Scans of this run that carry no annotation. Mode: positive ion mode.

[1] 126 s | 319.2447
strong (>30%): 162.971 240.987
medium (5-30%): 127.009 134.974 148.951 149.964 163.971 164.970 166.967 180.983 182.975 232.063 242.983 244.975 260.008 293.177 299.074 317.084

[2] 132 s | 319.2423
strong (>30%): 162.971 240.986
medium (5-30%): 128.007 135.949 154.891 162.896 163.981 165.964 167.063 180.989 199.939 209.970 237.118 239.986 240.193 242.981 252.905 258.998

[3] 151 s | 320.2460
strong (>30%): 162.972 240.988
medium (5-30%): 123.948 128.961 147.948 166.954 180.980 187.014 219.091 241.110 241.992 242.118 242.979 245.003 250.218 280.010 310.878 318.195

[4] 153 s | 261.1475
strong (>30%): 184.032 219.099
medium (5-30%): 58.023 128.942 150.953 162.949 162.970 178.946 180.943 183.024 184.957 196.924 202.981 204.088 213.861 219.126 220.098 221.104

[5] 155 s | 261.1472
strong (>30%): 219.099 220.099
medium (5-30%): 45.981 128.115 130.087 141.950 155.111 168.073 174.039 175.006 175.043 178.946 181.068 184.979 196.961 200.074 221.959 237.107

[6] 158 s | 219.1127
strong (>30%): 178.943 217.105
medium (5-30%): 124.972 134.954 140.995 141.096 153.039 157.041 162.974 166.049 168.994 171.012 174.031 180.981 183.038 187.069 196.046 202.876

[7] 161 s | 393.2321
strong (>30%): 62.901 151.072 179.105 197.117 321.120 337.133 391.139 391.209
medium (5-30%): 93.071 125.054 227.006 237.038 255.093 279.123 286.125 313.119 374.652 378.956

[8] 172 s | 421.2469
strong (>30%): 107.085 109.100 111.040 133.064 149.094 165.052 175.072 179.069 189.087 189.130 202.091 255.087 335.177 361.164 361.204 405.234 419.172 419.206

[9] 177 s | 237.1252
strong (>30%): 107.085 109.030 119.081 131.083 137.091 138.068 139.076 145.039 163.073 164.793 168.046 177.088 177.122 181.082 191.863 219.134 221.117 235.125

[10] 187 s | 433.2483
strong (>30%): 109.100 125.058 126.060 132.088 171.117 189.123 190.132 271.169 281.141 355.187 365.126 371.182 373.200 374.207 375.134 375.214 431.156 431.201

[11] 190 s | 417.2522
strong (>30%): 109.063 147.080 149.095 170.104 179.104 195.112 221.113 261.109 289.136 307.148 335.157 341.158 355.186 357.167 357.203 358.207 359.174 361.194

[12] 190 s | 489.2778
strong (>30%): 121.104 145.064 149.091 155.103 161.088 215.143 231.110 308.133 329.154 339.197 355.189 399.213 400.224 429.232 431.234 453.196 487.227 487.257

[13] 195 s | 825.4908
strong (>30%): 230.085 303.157 309.126 313.205 355.179 359.184 406.229 411.223 417.222 433.213 435.228 451.238 453.201 453.240 454.257 468.257 541.271 823.427

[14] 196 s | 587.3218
strong (>30%): 305.134 309.129
medium (5-30%): 125.056 169.087 218.117 249.105 303.125 303.154 306.140 310.134 363.161 421.213 452.163 584.019 584.294 585.230 585.295 587.325

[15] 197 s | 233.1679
strong (>30%): 44.985 105.066 109.030 118.035 134.106 145.101 149.094 157.098 173.128 175.110 197.129 215.141 231.141
medium (5-30%): 103.056 129.070 143.082 159.080 171.053

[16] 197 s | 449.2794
strong (>30%): 109.098 241.127 371.110 447.232
medium (5-30%): 145.100 159.085 173.063 179.110 201.133 232.118 259.027 280.164 287.102 300.181 331.119 387.211 392.218 419.135

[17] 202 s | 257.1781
strong (>30%): 133.039 134.955 167.111 178.944 181.124
medium (5-30%): 105.069 124.033 127.011 133.064 139.078 140.038 151.053 167.065 170.109 175.072 197.133 199.088 226.117

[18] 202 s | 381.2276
strong (>30%): 305.135
medium (5-30%): 109.099 134.062 137.063 179.106 183.070 244.095 271.153 278.149 287.165 291.119 291.200 293.133 305.188 306.137 319.150 340.184 379.198

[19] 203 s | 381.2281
strong (>30%): 305.136 333.161
medium (5-30%): 95.053 135.122 143.038 157.102 161.061 163.083 208.088 215.138 216.111 243.116 293.191 306.140 329.177 365.227 378.444 379.213

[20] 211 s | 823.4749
strong (>30%): 110.105 129.070 253.162 263.131 365.174 419.247 429.676 433.252 469.263 489.200 491.218 524.226 589.273 623.275 763.400 766.439 821.423 821.472

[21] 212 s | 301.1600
strong (>30%): 109.063 137.094 184.062 223.131 240.985 241.117 283.168 299.162
medium (5-30%): 131.084 135.080 147.115 225.088 231.121 235.128 242.117 243.172 283.204 299.195

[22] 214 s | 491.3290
strong (>30%): 109.099 131.085 147.077 149.089 150.098 161.052 163.150 200.113 255.102 291.173 292.163 329.173 339.183 358.681 359.190 456.218 475.289 489.241

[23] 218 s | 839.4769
strong (>30%): 491.298 837.407 837.477 839.485
medium (5-30%): 109.099 329.172 338.269 345.198 399.217 403.210 405.173 419.226 449.251 492.304 793.449 835.457 836.411 836.456

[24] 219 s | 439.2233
strong (>30%): 309.129
medium (5-30%): 109.099 147.085 153.088 209.036 211.142 219.170 243.057 257.152 309.199 310.134 332.207 338.138 340.672 363.210 364.216 377.246 437.231

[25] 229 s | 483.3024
strong (>30%): 149.096 264.134 266.140 444.245 481.264 481.298
medium (5-30%): 179.105 193.118 299.161 337.169 371.116 371.195 399.207 400.127 405.702 413.281 480.312 481.226

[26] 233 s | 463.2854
strong (>30%): 98.041 155.057 157.096 161.049 172.036 173.041 175.109 181.128 186.051 274.175 278.056 286.168 356.204 357.207 379.685 387.182 389.163 461.244

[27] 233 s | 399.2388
strong (>30%): 109.100 130.076 158.949 159.095 172.987 180.095 189.083 194.952 207.139 208.108 227.139 231.099 263.047 267.166 337.129 357.204 366.713 370.247

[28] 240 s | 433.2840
strong (>30%): 355.186
medium (5-30%): 91.052 107.081 153.056 163.076 172.122 175.038 190.091 223.092 259.127 326.183 343.142 356.190 357.197 375.184 375.269 380.208 431.239

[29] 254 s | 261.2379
strong (>30%): 115.074 137.059 151.048 163.013 184.027 192.175 193.070 201.085 202.086 219.092 221.064 233.138 240.107 244.972 250.117 259.119 259.178 259.281

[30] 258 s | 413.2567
strong (>30%): 411.269
medium (5-30%): 151.095 179.111 186.136 204.959 225.166 248.091 249.100 253.085 259.105 275.903 309.179 317.210 353.195 362.203 367.178 380.159 392.958

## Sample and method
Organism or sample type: Cyanobacteria
Mass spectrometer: maXis
Preparation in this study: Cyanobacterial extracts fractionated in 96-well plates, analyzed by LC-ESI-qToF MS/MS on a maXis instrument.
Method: LC-ESI-qToF MS/MS, maXis
Study: Cyanobacteria
